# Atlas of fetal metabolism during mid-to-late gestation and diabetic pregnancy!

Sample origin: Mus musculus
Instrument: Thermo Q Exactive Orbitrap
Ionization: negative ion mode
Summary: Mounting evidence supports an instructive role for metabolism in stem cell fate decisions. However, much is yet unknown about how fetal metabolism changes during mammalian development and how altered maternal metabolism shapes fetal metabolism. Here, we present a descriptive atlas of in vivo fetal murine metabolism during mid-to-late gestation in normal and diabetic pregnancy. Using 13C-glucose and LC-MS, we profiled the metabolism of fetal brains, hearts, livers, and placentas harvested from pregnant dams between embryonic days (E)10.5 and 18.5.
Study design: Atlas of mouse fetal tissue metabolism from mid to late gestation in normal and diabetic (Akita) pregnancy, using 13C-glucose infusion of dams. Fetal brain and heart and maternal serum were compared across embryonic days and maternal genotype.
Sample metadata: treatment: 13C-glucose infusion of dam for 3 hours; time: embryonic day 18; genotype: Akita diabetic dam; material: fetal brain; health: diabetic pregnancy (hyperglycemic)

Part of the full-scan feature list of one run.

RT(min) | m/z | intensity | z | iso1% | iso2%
10.06 | 144.0289 | 1.6e4 | - | - | -
10.06 | 161.9925 | 1.6e4 | - | - | -
10.11 | 271.0567 | 1.3e5 | - | - | -
10.11 | 371.5375 | 6.5e4 | 2 | 35 | -
10.11 | 338.0654 | 3.6e4 | - | - | -
10.11 | 380.0145 | 2.8e4 | - | - | -
10.11 | 172.0241 | 1.6e4 | - | - | -
10.11 | 123.9007 | 1.5e4 | - | - | -
10.17 | 744.0826 | 1.0e5 | 1 | 33 | -
10.17 | 103.0023 | 8.0e4 | - | - | -
10.17 | 356.3867 | 3.9e4 | 3 | 37 | -
10.17 | 307.1508 | 3.0e4 | - | - | -
10.17 | 184.0603 | 2.3e4 | - | - | -
10.17 | 140.0704 | 2.1e4 | - | - | -
10.22 | 353.0038 | 1.7e5 | 1 | 10 | -
10.22 | 731.1003 | 1.3e5 | 1 | 28 | 14
10.22 | 306.0665 | 9.9e4 | 2 | 32 | -
10.22 | 667.0633 | 9.4e4 | 1 | 51 | 57
10.22 | 649.0945 | 8.9e4 | 1 | 30 | 21
10.22 | 298.0233 | 8.1e4 | - | - | -
10.22 | 655.1094 | 7.8e4 | 1 | 28 | -
10.22 | 318.0934 | 7.3e4 | - | - | -
10.22 | 205.0343 | 5.3e4 | - | - | -
10.22 | 569.5502 | 4.7e4 | 2 | 53 | -
10.22 | 293.5336 | 3.7e4 | - | - | -
10.22 | 822.2317 | 3.6e4 | - | - | -
10.22 | 175.9975 | 3.1e4 | - | - | -
10.22 | 622.1273 | 2.9e4 | - | - | -
10.22 | 184.8946 | 2.6e4 | - | - | -
10.22 | 184.9514 | 2.5e4 | - | - | -
10.22 | 333.0281 | 2.4e4 | - | - | -
10.22 | 671.0776 | 2.4e4 | - | - | -
10.22 | 70.3484 | 2.3e4 | - | - | -
10.22 | 682.1104 | 2.3e4 | 2 | 82 | -
10.22 | 329.0273 | 1.8e4 | - | - | -
10.22 | 807.0970 | 1.7e4 | - | - | -
10.22 | 618.5375 | 1.6e4 | - | - | -
10.28 | 254.9812 | 2.0e5 | - | - | -
10.28 | 588.0737 | 2.0e5 | 1 | 19 | -
10.28 | 259.0125 | 1.0e5 | 1 | 12 | -
